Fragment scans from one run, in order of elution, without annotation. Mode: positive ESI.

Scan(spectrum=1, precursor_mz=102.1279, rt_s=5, msms={102.1256: 620, 60.0822: 147, 60.0457: 1000})

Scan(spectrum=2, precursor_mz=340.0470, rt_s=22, msms={340.0482: 69, 287.0458: 144, 285.0462: 101, 234.0397: 77, 232.0437: 88, 196.0654: 46, 181.0372: 332, 179.0386: 1000, 177.0426: 347, 90.0601: 59, 88.0644: 112, 73.0354: 55, 71.0384: 87})

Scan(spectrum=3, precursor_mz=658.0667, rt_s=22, msms={641.2852: 152, 636.5228: 353, 597.7440: 195, 584.5179: 193, 576.1520: 144, 559.7965: 189, 551.1627: 141, 542.6765: 140, 542.5450: 140, 540.5644: 232, 517.7928: 137, 501.8400: 134, 493.9713: 1000, 476.8166: 175, 320.7150: 134, 318.7167: 178, 292.8680: 205, 276.0005: 523, 270.0059: 164, 201.9315: 362, 192.0083: 145, 114.8940: 337, 112.8955: 531})

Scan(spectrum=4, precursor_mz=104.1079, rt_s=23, msms={104.1062: 1000, 60.0824: 498, 59.0741: 31, 58.0669: 341})

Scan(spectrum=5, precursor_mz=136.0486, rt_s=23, msms={136.0479: 1000, 109.0093: 116, 65.0397: 240})

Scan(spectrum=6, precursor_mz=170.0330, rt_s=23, msms={170.0319: 1000, 154.0655: 13, 153.0703: 13, 152.0626: 13, 152.0218: 289, 93.0576: 37, 92.0474: 14})

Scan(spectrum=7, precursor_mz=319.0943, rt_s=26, msms={319.0960: 976, 274.9088: 69, 236.9138: 321, 234.9166: 82, 220.9407: 565, 220.9028: 51, 218.9422: 276, 138.9379: 1000, 136.9396: 668, 122.9240: 40, 94.9303: 40})

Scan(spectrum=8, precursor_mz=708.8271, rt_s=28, msms={708.8278: 1000, 648.9766: 57, 610.8475: 986, 528.8713: 47, 528.8443: 190, 512.8748: 727, 453.1714: 94, 430.8763: 73, 425.1292: 73, 414.8973: 424, 332.8941: 499, 316.9203: 504, 234.9160: 385, 218.9452: 103, 176.8730: 57, 136.9415: 153})

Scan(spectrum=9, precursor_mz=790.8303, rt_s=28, msms={790.8251: 498, 760.8027: 41, 692.8411: 89, 692.7642: 65, 610.8569: 202, 605.5499: 1000, 594.8757: 194, 512.8733: 163, 496.9013: 117, 414.8955: 57, 332.8899: 158, 316.9195: 162, 234.9142: 72})

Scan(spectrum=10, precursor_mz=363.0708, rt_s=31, msms={363.0731: 220, 303.0493: 254, 136.9403: 1000})

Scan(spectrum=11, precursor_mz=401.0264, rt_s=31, msms={401.0291: 1000, 384.2864: 26, 383.0092: 52, 355.1560: 25, 345.1597: 99, 345.1325: 68, 345.0378: 37, 341.0825: 37, 341.0096: 340, 340.8779: 25, 319.1236: 169, 319.1036: 208, 319.0869: 146, 319.0564: 36, 317.1112: 107, 303.1434: 124, 303.1073: 236, 303.0509: 198, 300.9535: 46, 176.8748: 129, 160.9004: 59, 138.9385: 31, 136.9383: 603, 133.0904: 31, 119.9242: 44, 89.0626: 25, 88.1148: 66})

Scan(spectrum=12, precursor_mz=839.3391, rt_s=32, msms={839.3394: 132, 453.1668: 1000, 425.1360: 440})

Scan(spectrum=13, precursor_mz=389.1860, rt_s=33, msms={389.1880: 1000, 372.3077: 15, 371.2151: 20, 371.1898: 20, 354.2742: 30, 269.1312: 35, 267.1155: 26, 260.1913: 17, 148.0648: 14, 130.0537: 18, 122.0677: 44, 121.0676: 51, 107.0763: 36, 106.0736: 154, 105.0697: 299, 103.0564: 12, 79.0528: 14, 77.0442: 20, 69.0369: 12})

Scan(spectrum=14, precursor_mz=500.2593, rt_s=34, msms={483.3421: 540, 415.2186: 125, 415.2064: 783, 413.2133: 62, 387.1941: 272, 387.1805: 181, 371.2219: 59, 283.1684: 103, 267.1272: 402, 173.9666: 81, 133.0847: 549, 119.0865: 201, 114.0884: 131, 112.8990: 163, 105.0686: 472, 88.1150: 58, 86.0951: 530, 86.0716: 1000, 59.0627: 118})

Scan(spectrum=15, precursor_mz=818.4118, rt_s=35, msms={818.4104: 320, 432.2382: 558, 415.2111: 1000, 404.2063: 173, 387.1802: 278, 281.1374: 55, 119.0851: 95})

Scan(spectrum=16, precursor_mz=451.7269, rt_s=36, msms={435.1581: 1000, 300.1383: 80, 183.0390: 93})

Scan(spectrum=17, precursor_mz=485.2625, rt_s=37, msms={485.2644: 1000, 468.3790: 17, 468.3576: 12, 425.1252: 108, 284.1884: 13, 284.1687: 13, 283.1805: 13, 185.0156: 21, 71.0609: 273, 69.0471: 14})

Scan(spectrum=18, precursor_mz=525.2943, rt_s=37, msms={525.2980: 722, 415.2030: 41, 111.0917: 1000})

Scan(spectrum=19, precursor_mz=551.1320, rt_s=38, msms={453.1667: 1000})

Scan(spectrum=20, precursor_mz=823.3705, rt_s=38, msms={823.3672: 422, 437.1933: 1000, 409.1601: 201})

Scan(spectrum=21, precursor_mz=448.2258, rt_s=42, msms={431.2067: 691, 413.1977: 43, 297.1313: 1000, 279.1214: 207, 151.0748: 49, 133.0646: 813})

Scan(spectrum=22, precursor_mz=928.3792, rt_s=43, msms={928.3882: 1000, 868.3723: 452, 514.3193: 51, 514.1826: 730, 514.1219: 55, 513.1797: 773, 454.1675: 92, 453.1610: 102})

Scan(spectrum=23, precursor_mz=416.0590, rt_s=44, msms={282.1417: 51, 136.0837: 76, 135.0804: 135, 120.0892: 572, 119.0858: 1000})

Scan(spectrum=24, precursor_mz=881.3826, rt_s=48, msms={881.3849: 320, 467.1821: 1000, 453.1672: 232})

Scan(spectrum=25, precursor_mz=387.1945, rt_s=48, msms={387.1938: 1000, 370.1859: 374, 331.1318: 701, 314.1239: 237, 313.1210: 79, 275.0690: 71, 231.0756: 45, 175.0139: 214})

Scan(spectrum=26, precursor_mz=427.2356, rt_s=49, msms={427.2333: 1000, 410.3251: 12, 409.3208: 9, 283.1761: 15, 59.0623: 198})

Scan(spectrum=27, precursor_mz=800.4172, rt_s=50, msms={800.4124: 326, 432.2356: 290, 415.2095: 1000, 386.2099: 306, 369.1816: 496, 313.1187: 94, 281.1373: 64, 119.0849: 79})

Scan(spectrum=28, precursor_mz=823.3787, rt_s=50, msms={823.3768: 800, 455.1684: 75, 454.1720: 43, 453.1669: 67, 439.1974: 49, 438.1972: 87, 437.1925: 1000, 409.1737: 310, 408.1910: 41})

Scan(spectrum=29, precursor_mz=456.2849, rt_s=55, msms={439.3326: 48, 439.2415: 63, 398.2537: 56, 397.1976: 69, 344.9377: 47, 319.0926: 83, 318.0884: 74, 156.1373: 235, 119.0844: 160, 88.1130: 587, 60.0653: 111, 59.0622: 1000})

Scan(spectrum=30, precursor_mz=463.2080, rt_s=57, msms={463.2106: 1000, 446.1355: 41, 433.1912: 27, 422.1880: 8, 422.1760: 61, 418.2239: 42, 403.2185: 17, 403.1888: 13, 403.1306: 9, 381.1156: 41, 381.1001: 15, 365.1609: 8, 365.1298: 12, 333.1033: 16, 135.0877: 10, 119.0850: 18, 59.0628: 171})

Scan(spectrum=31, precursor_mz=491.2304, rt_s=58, msms={491.2349: 1000, 473.2711: 8, 432.2106: 8, 332.9848: 7, 280.1246: 10, 59.0634: 171})

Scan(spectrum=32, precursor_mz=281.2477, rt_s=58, msms={253.2486: 43, 207.0930: 176, 206.0867: 73, 205.0862: 65, 161.1332: 50, 151.0281: 1000, 150.0262: 880, 149.0225: 578, 147.1195: 42, 135.0803: 92, 133.0645: 710, 122.0313: 46, 107.0876: 49, 105.0685: 81})

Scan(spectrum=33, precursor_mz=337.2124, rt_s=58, msms={337.2124: 1000, 319.2584: 47, 279.0950: 61, 133.0629: 61, 59.0623: 756})

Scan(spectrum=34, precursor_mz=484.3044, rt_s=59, msms={484.3030: 1000, 467.3614: 22, 327.1982: 44, 88.1128: 339})

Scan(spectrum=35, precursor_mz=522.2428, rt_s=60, msms={522.2506: 808, 505.2221: 1000, 449.1481: 631, 393.0867: 208, 385.1659: 122, 337.2763: 51, 337.0280: 46, 265.1057: 101, 119.0485: 62, 105.0695: 156})

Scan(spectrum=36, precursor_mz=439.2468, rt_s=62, msms={439.2453: 884, 319.1606: 53, 305.1765: 79, 263.1287: 51, 261.1139: 702, 133.0662: 128, 119.0856: 1000, 111.0457: 65})

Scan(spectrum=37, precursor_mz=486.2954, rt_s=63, msms={486.2932: 1000, 469.3773: 12, 469.3546: 20, 469.3294: 17, 469.2611: 197, 469.2212: 11, 451.3287: 32, 441.2266: 104, 433.2992: 10, 426.1864: 9, 426.0641: 9, 366.1427: 11, 335.1780: 17, 283.1749: 12, 281.1390: 24, 263.1269: 11, 221.1436: 11, 173.1273: 25, 135.0803: 11, 133.0866: 17, 133.0627: 16, 119.0835: 55, 102.1294: 23, 89.1151: 9, 89.0577: 13, 88.1134: 169, 71.0633: 33, 59.0627: 19})

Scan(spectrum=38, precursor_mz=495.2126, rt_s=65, msms={495.2150: 1000, 477.3213: 26, 477.3009: 21, 477.2262: 13, 437.1871: 31, 435.1805: 30, 435.1528: 23, 434.8854: 10, 361.0869: 14, 185.0761: 56, 184.0735: 248, 125.0036: 12})

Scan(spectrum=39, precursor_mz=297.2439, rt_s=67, msms={297.2483: 501, 280.1640: 591, 279.2331: 323, 265.2121: 56, 261.2179: 148, 206.0896: 311, 205.0849: 159, 150.0258: 1000, 149.0228: 998, 135.1112: 40, 121.0288: 68, 57.0715: 57})

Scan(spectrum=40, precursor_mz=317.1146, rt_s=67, msms={317.1158: 1000, 300.2614: 228, 300.2232: 20, 299.2542: 48, 282.2518: 470, 281.2473: 61, 264.2417: 69, 256.9633: 61, 254.2589: 21, 246.2284: 49, 236.2426: 33, 156.1484: 20, 109.1022: 20, 95.0851: 27})

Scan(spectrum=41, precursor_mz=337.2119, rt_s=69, msms={337.2137: 1000, 279.0952: 68, 187.1124: 106, 159.1156: 51, 133.0665: 138, 119.0850: 50, 59.0629: 963})

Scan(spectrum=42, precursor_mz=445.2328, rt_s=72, msms={445.2363: 1000, 428.3299: 64, 428.3061: 41, 428.2935: 14, 428.2173: 50, 427.3106: 7, 400.2568: 72, 399.2501: 55, 386.2426: 47, 316.1753: 31, 315.1740: 55, 199.0742: 39, 59.0629: 171, 57.0807: 10})

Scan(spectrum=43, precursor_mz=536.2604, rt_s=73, msms={536.2647: 693, 519.2387: 1000, 449.1467: 320, 399.1861: 107, 393.0858: 266, 337.0207: 72, 281.0459: 79, 279.1223: 109, 105.0740: 60, 105.0668: 46})

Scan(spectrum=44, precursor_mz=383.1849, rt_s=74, msms={383.1899: 68, 301.1396: 1000, 249.1148: 264, 233.1224: 53, 231.0976: 154, 151.0741: 60, 133.0646: 328, 81.0696: 46})

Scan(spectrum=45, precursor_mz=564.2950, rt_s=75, msms={564.2870: 795, 547.3531: 132, 547.2626: 670, 521.2285: 65, 521.2032: 57, 519.2361: 43, 519.2185: 86, 503.1968: 341, 503.1800: 445, 482.1944: 41, 459.2080: 121, 413.1948: 1000, 395.1890: 112, 367.2003: 48, 279.1247: 256, 177.1080: 42, 133.0632: 450, 119.0860: 112})

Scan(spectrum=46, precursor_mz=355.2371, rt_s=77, msms={355.2414: 1000, 338.2123: 34, 337.3096: 67, 299.1468: 119, 295.2489: 31, 291.2271: 62, 279.1600: 77, 175.0092: 24, 172.8954: 36, 149.0267: 112, 133.0641: 42, 119.0872: 85, 88.1194: 26, 88.1119: 26, 59.0621: 605})

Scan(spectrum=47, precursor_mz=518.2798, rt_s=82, msms={483.3764: 48, 459.2509: 213, 457.1830: 91, 416.2219: 90, 415.2151: 112, 398.1935: 88, 381.2965: 65, 313.2805: 97, 159.0768: 42, 146.9841: 60, 119.0887: 126, 104.1097: 101, 88.1125: 1000})

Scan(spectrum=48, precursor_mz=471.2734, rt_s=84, msms={471.2798: 1000, 454.3685: 131, 453.3129: 22, 412.2640: 539, 412.2441: 438, 411.2615: 83, 411.2439: 83, 411.1476: 125, 389.1681: 182, 351.1689: 96, 307.1622: 72, 301.1441: 205, 175.1488: 54, 133.0899: 24, 119.0830: 269, 88.1175: 67, 74.0959: 27, 59.0640: 62})

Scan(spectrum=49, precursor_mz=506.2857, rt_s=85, msms={506.2818: 785, 489.2249: 1000, 369.1706: 116, 365.2675: 794, 249.1106: 119, 105.0690: 138})

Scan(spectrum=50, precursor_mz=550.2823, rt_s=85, msms={550.2875: 1000, 533.2957: 45, 533.2592: 169, 507.2434: 208, 504.2362: 11, 491.2740: 14, 489.2536: 11, 489.2231: 13, 449.1560: 27, 439.2208: 13, 409.2727: 48, 399.1786: 16, 387.2931: 27, 365.3052: 26, 342.1366: 9, 279.1608: 15, 272.2662: 24, 237.1735: 14, 237.1553: 21, 235.1550: 10, 164.0063: 21, 120.9678: 12, 119.0854: 59})

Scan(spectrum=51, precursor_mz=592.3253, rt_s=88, msms={592.3263: 1000, 575.4061: 70, 548.0962: 14, 547.2637: 281, 533.2772: 74, 532.3199: 59, 496.4000: 18, 413.1953: 38, 413.1797: 12, 279.1245: 73, 248.1942: 13, 178.1205: 56, 133.0647: 35, 119.0846: 122, 104.1100: 12})

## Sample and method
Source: Mus musculus
This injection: strain: C57BL/6; material: sciatic nerve; treatment: high-fat diet; time: 16 weeks of age
Data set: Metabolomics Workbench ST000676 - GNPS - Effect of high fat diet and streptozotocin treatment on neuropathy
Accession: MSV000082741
